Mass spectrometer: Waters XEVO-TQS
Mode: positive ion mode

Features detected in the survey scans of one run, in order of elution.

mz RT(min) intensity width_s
757.419 2.69 1.2e7 76
117.857 2.69 1.2e7 35
760.619 2.69 8.6e6 38
760.875 2.69 8.4e6 54
757.355 2.69 7.9e6 32
761.131 2.69 7.8e6 16
305.628 2.74 1.4e7 215
570.259 2.74 1.3e7 127
570.451 2.74 1.2e7 127
117.985 2.74 1.2e7 38
117.921 2.74 1.1e7 66
710.182 2.74 1.0e7 98
118.049 2.74 1.0e7 92
666.272 2.74 1.0e7 25
335.204 2.74 8.1e6 22
666.400 2.79 8.9e6 35
446.077 2.79 6.9e6 41
268.562 2.85 9.6e6 63
761.067 2.85 9.0e6 35
709.925 2.90 1.1e7 92
760.939 2.90 7.7e6 25
489.733 2.90 7.3e6 13
710.310 2.95 1.1e7 98
833.138 3.01 9.1e6 35
833.330 3.06 7.8e6 47
833.522 3.06 7.6e6 41
834.098 3.06 7.1e6 16
833.842 3.11 9.2e6 41
326.626 3.16 8.0e6 19
139.497 3.22 1.1e7 41
832.242 3.32 1.1e7 73
181.303 3.32 1.1e7 32
180.599 3.32 9.7e6 25
180.983 3.37 1.5e7 41
181.239 3.37 1.4e7 32
180.663 3.37 1.4e7 41
180.919 3.37 1.4e7 44
180.791 3.37 1.2e7 44
359.594 3.43 1.8e7 70
150.060 3.43 1.7e7 57
149.932 3.48 1.6e7 60
831.922 3.53 1.5e7 73
831.538 3.53 1.5e7 73
149.740 3.53 1.4e7 54
534.029 3.53 1.4e7 95
534.093 3.53 1.4e7 98
831.986 3.53 1.3e7 73
833.650 3.53 1.3e7 47
832.562 3.53 1.3e7 73
490.053 3.53 1.2e7 108
832.754 3.53 1.2e7 73
489.925 3.53 1.2e7 92
710.054 3.53 1.2e7 98
490.501 3.53 1.1e7 54
833.586 3.53 1.1e7 73
710.374 3.53 1.1e7 98
709.862 3.53 1.0e7 120
833.394 3.53 1.0e7 41
446.141 3.53 9.5e6 89
446.077 3.53 9.4e6 54
665.824 3.53 9.3e6 108
833.458 3.53 8.6e6 22
759.019 3.59 1.7e7 79
150.317 3.59 1.7e7 57
150.125 3.59 1.7e7 63
831.858 3.59 1.7e7 73
402.163 3.59 1.7e7 95
759.339 3.59 1.6e7 98
685.347 3.59 1.6e7 16
150.189 3.59 1.6e7 57
149.804 3.59 1.5e7 57
149.868 3.59 1.5e7 57
759.467 3.59 1.5e7 76
578.324 3.59 1.5e7 92
831.794 3.59 1.5e7 73
685.795 3.59 1.5e7 28
831.730 3.59 1.5e7 73
831.602 3.59 1.5e7 73
401.971 3.59 1.5e7 98
685.923 3.59 1.4e7 25
760.107 3.59 1.4e7 76
831.666 3.59 1.4e7 70
534.157 3.59 1.4e7 108
760.171 3.59 1.4e7 130
685.603 3.59 1.4e7 16
622.362 3.59 1.3e7 95
490.117 3.59 1.3e7 98
577.940 3.59 1.3e7 95
686.115 3.59 1.3e7 22
533.901 3.59 1.3e7 92
622.106 3.59 1.3e7 101
621.978 3.59 1.3e7 92
832.434 3.59 1.3e7 73
760.363 3.59 1.2e7 76
489.989 3.59 1.2e7 92
832.498 3.59 1.2e7 73
401.843 3.59 1.2e7 95
832.946 3.59 1.2e7 73
832.370 3.59 1.2e7 73
832.050 3.59 1.2e7 73
533.837 3.59 1.2e7 92
490.309 3.59 1.2e7 95
833.010 3.59 1.2e7 73
832.818 3.59 1.2e7 73
710.118 3.59 1.2e7 92
150.381 3.59 1.2e7 54
833.074 3.59 1.2e7 73
832.178 3.59 1.2e7 73
622.234 3.59 1.2e7 92
666.016 3.59 1.1e7 92
621.786 3.59 1.1e7 92
833.778 3.59 1.1e7 38
832.114 3.59 1.1e7 73
832.690 3.59 1.1e7 73
833.138 3.59 1.1e7 22
760.427 3.59 1.1e7 92
577.748 3.59 1.1e7 89
578.580 3.59 1.0e7 54
621.850 3.59 1.0e7 92
149.676 3.59 1.0e7 54
666.144 3.59 1.0e7 92
622.554 3.59 9.8e6 57
622.490 3.59 9.7e6 57
833.202 3.59 9.7e6 19
832.882 3.59 9.6e6 76
833.266 3.59 9.5e6 54
754.090 3.59 9.5e6 41
833.970 3.59 9.4e6 41
833.522 3.59 9.4e6 25
831.474 3.59 9.3e6 28
833.714 3.59 9.3e6 22
760.683 3.59 9.3e6 51
489.797 3.59 9.2e6 41
430.393 3.59 9.1e6 66
446.205 3.59 9.0e6 57
759.147 3.64 1.7e7 98
759.211 3.64 1.6e7 108
534.221 3.64 1.5e7 95
759.403 3.64 1.5e7 76
685.219 3.64 1.5e7 25
622.170 3.64 1.4e7 92
609.881 3.64 1.4e7 19
759.659 3.64 1.4e7 98
760.043 3.64 1.4e7 117
578.004 3.64 1.4e7 98
759.595 3.64 1.4e7 89
686.051 3.64 1.4e7 41
685.987 3.64 1.3e7 38
610.009 3.64 1.3e7 19
610.201 3.64 1.3e7 19
685.667 3.64 1.3e7 35
534.349 3.64 1.3e7 98
760.235 3.64 1.3e7 73
534.413 3.64 1.3e7 104
610.137 3.64 1.3e7 22
609.753 3.64 1.3e7 16
685.411 3.64 1.3e7 19
832.626 3.64 1.2e7 70
609.625 3.64 1.2e7 19
577.876 3.64 1.2e7 111
577.812 3.64 1.1e7 92
533.773 3.64 1.1e7 98
709.798 3.64 1.1e7 92
490.373 3.64 1.1e7 123
683.426 3.64 1.0e7 13
710.438 3.64 9.7e6 101
489.733 3.64 9.5e6 54
686.307 3.64 9.2e6 16
609.945 3.69 1.3e7 19
622.298 3.69 1.3e7 92
578.068 3.69 1.3e7 104
609.817 3.69 1.2e7 19
621.914 3.69 1.2e7 98
578.388 3.69 1.2e7 98
610.073 3.69 1.1e7 22
710.246 3.69 1.1e7 149
622.426 3.69 1.1e7 101
609.561 3.69 9.9e6 19
665.888 3.69 9.8e6 92
610.329 3.69 9.5e6 22
446.269 3.69 9.4e6 41
446.013 3.69 8.5e6 44
754.218 3.69 8.4e6 44
621.722 3.69 8.3e6 44
533.965 3.74 1.4e7 101
578.132 3.74 1.4e7 104
534.285 3.74 1.3e7 123
685.283 3.74 1.3e7 22
578.260 3.74 1.3e7 95
490.245 3.74 1.3e7 98
578.196 3.74 1.3e7 95
666.080 3.74 1.3e7 89
685.731 3.74 1.2e7 38
622.042 3.74 1.2e7 92
666.272 3.74 1.2e7 82
709.990 3.74 1.2e7 123
665.952 3.74 1.1e7 35
490.181 3.74 1.1e7 98
402.611 3.74 1.0e7 47
610.265 3.74 1.0e7 19
578.452 3.74 1.0e7 98
488.069 3.74 1.0e7 44
488.261 3.74 9.7e6 60
666.400 3.74 9.5e6 38
533.709 3.74 8.4e6 51
389.297 3.90 6.1e6 22
363.114 3.95 6.7e6 16
754.026 3.95 6.5e6 16
710.566 4.01 8.4e6 16
117.857 4.06 9.7e6 19
798.447 4.06 6.4e6 19
540.238 4.06 6.0e6 19
798.575 4.11 6.6e6 44
759.083 4.11 6.0e6 13
798.383 4.11 5.9e6 16
542.222 4.17 5.8e6 32
388.848 4.17 5.7e6 32
488.581 4.17 5.5e6 19
178.678 4.27 1.8e7 13
178.742 4.27 1.6e7 35
178.998 4.27 1.5e7 51
686.947 4.27 1.4e7 19
178.614 4.27 1.4e7 25
666.528 4.27 1.3e7 60
687.075 4.27 1.2e7 19
555.088 4.32 1.3e7 16
180.535 4.38 1.1e7 38
599.255 4.38 1.1e7 16
511.113 4.38 1.1e7 16
687.139 4.38 9.3e6 28
686.755 4.38 8.7e6 13
460.672 4.38 6.7e6 22
542.030 4.38 5.5e6 22
139.497 4.43 1.4e7 35
488.133 4.43 5.9e6 16
542.286 4.48 5.8e6 19
181.303 4.53 1.5e7 35
180.599 4.53 1.4e7 38
533.837 4.53 8.6e6 16
666.464 4.53 7.1e6 13
709.798 4.53 7.0e6 13
759.083 4.53 6.8e6 16
683.810 4.53 6.5e6 16
542.158 4.53 5.5e6 25
757.931 4.53 5.3e6 16
123.875 4.53 5.3e6 13
180.663 4.59 1.6e7 38
118.113 4.59 1.6e7 28
118.177 4.59 1.4e7 51
118.049 4.59 1.3e7 51
117.857 4.59 1.3e7 19
622.234 4.59 1.1e7 16
181.367 4.59 1.1e7 32
578.260 4.59 1.0e7 16
578.004 4.59 1.0e7 16
578.516 4.59 7.9e6 16
710.246 4.59 7.6e6 16
665.760 4.59 7.1e6 13
326.626 4.59 5.6e6 25
117.921 4.64 1.6e7 19
533.773 4.64 1.0e7 13
622.426 4.64 9.7e6 16
533.901 4.64 9.2e6 16
533.965 4.64 9.2e6 16
710.118 4.64 9.2e6 13
622.106 4.64 8.9e6 16
666.144 4.64 8.9e6 16
489.925 4.64 8.6e6 16
490.309 4.64 8.6e6 16
621.978 4.64 8.4e6 16
666.208 4.64 8.3e6 13
578.452 4.64 8.2e6 16
666.016 4.64 8.1e6 13
710.310 4.64 8.0e6 16
117.665 4.64 7.0e6 13
757.995 4.64 7.0e6 13
446.397 4.64 6.3e6 16
759.019 4.64 6.1e6 13
754.154 4.64 6.1e6 13
227.206 5.11 1.7e7 13
487.685 5.22 1.7e7 146
345.126 5.22 1.0e7 13
262.800 5.22 1.0e7 22
344.742 5.22 1.0e7 13
344.870 5.22 9.4e6 13
388.592 5.27 1.0e7 181
570.259 5.33 7.8e6 73
262.992 5.38 8.5e6 19
179.254 5.38 7.3e6 35
513.737 5.43 1.3e7 117
179.126 5.43 1.2e7 44
181.175 5.43 1.2e7 92
181.047 5.43 1.1e7 92
180.663 5.43 9.8e6 85
179.062 5.43 9.6e6 38
178.870 5.43 8.6e6 35
178.934 5.43 8.5e6 54
570.195 5.43 7.8e6 60
362.858 5.43 6.6e6 19
139.817 5.48 1.7e7 101
180.791 5.48 1.3e7 85
180.727 5.48 1.2e7 85
180.855 5.48 1.2e7 82
180.919 5.48 1.2e7 92
181.239 5.48 1.1e7 92
178.806 5.48 1.0e7 60
178.998 5.48 8.7e6 63
178.742 5.48 7.8e6 35
584.277 5.48 6.2e6 28
180.983 5.54 1.2e7 76
178.678 5.54 9.1e6 35
267.922 5.54 8.6e6 142
570.579 5.54 8.2e6 44
267.986 5.54 7.9e6 85
181.303 5.59 8.5e6 63
540.366 5.59 7.6e6 51
798.959 5.59 6.7e6 19
139.561 5.64 1.2e7 89
180.535 5.64 7.4e6 25
140.073 5.69 1.7e7 101
140.009 5.69 1.6e7 101
140.137 5.69 1.6e7 104
487.749 5.69 1.4e7 130
268.114 5.69 8.9e6 142
180.599 5.75 9.8e6 35
516.746 5.75 7.3e6 22
750.954 5.75 6.1e6 22
540.302 5.75 6.1e6 35
179.318 5.75 6.0e6 22
139.881 5.80 1.7e7 104
139.689 5.80 1.5e7 98
140.265 5.80 1.3e7 98
487.813 5.80 1.2e7 161
268.050 5.80 9.5e6 146
140.329 5.80 8.9e6 60
750.890 5.80 6.3e6 16
139.753 5.85 1.6e7 104
459.839 5.85 1.4e7 171
181.111 5.85 1.2e7 95
179.190 5.85 7.4e6 54
760.171 5.85 6.4e6 22
684.579 5.85 6.3e6 19
140.201 5.91 1.4e7 101
326.369 5.91 7.5e6 38
799.087 5.91 5.9e6 35
387.824 5.96 1.0e7 172
267.858 5.96 7.2e6 92
798.831 5.96 6.7e6 60
710.758 5.96 6.4e6 28
326.177 5.96 5.8e6 32
460.287 6.01 7.4e6 133
798.895 6.01 6.3e6 25
139.625 6.06 1.3e7 92
459.903 6.06 9.8e6 104
305.628 6.06 9.5e6 155
798.639 6.06 8.1e6 79
584.469 6.06 6.4e6 28
540.430 6.12 6.5e6 32
240.586 6.12 6.5e6 35
460.352 6.17 8.0e6 66
798.703 6.17 7.7e6 85
326.498 6.17 6.2e6 51
267.794 6.17 5.9e6 28
359.594 6.22 1.0e7 136
303.644 6.22 9.3e6 166
751.146 6.22 6.6e6 22
180.599 6.22 5.6e6 16
334.692 6.27 1.3e7 171
268.178 6.33 9.4e6 120
799.023 6.33 6.6e6 60
485.764 6.38 1.6e7 136
570.131 6.38 7.2e6 25
178.870 6.38 6.4e6 25
577.620 6.38 6.1e6 44
268.242 6.43 8.2e6 133
759.467 6.43 7.0e6 73
362.794 6.49 7.6e6 79
685.155 6.49 6.3e6 38
562.257 6.54 6.7e6 73
584.277 6.59 6.5e6 44
798.767 6.59 6.4e6 76
490.629 6.70 8.2e6 32
606.296 6.70 7.8e6 35
326.305 6.75 7.1e6 101
540.238 6.75 6.9e6 51
540.302 6.75 6.3e6 22
387.888 6.80 1.1e7 204
750.890 6.85 8.3e6 115
750.826 6.85 7.4e6 76
326.049 6.85 6.6e6 70
710.118 6.91 1.6e7 355
683.938 6.91 1.4e7 98
684.579 6.91 1.2e7 60
685.091 6.91 1.2e7 76
758.763 6.91 1.1e7 120
149.612 6.91 1.0e7 16
684.706 6.91 1.0e7 79
686.051 6.91 9.1e6 16
388.656 6.91 8.4e6 168
685.795 6.91 7.8e6 16
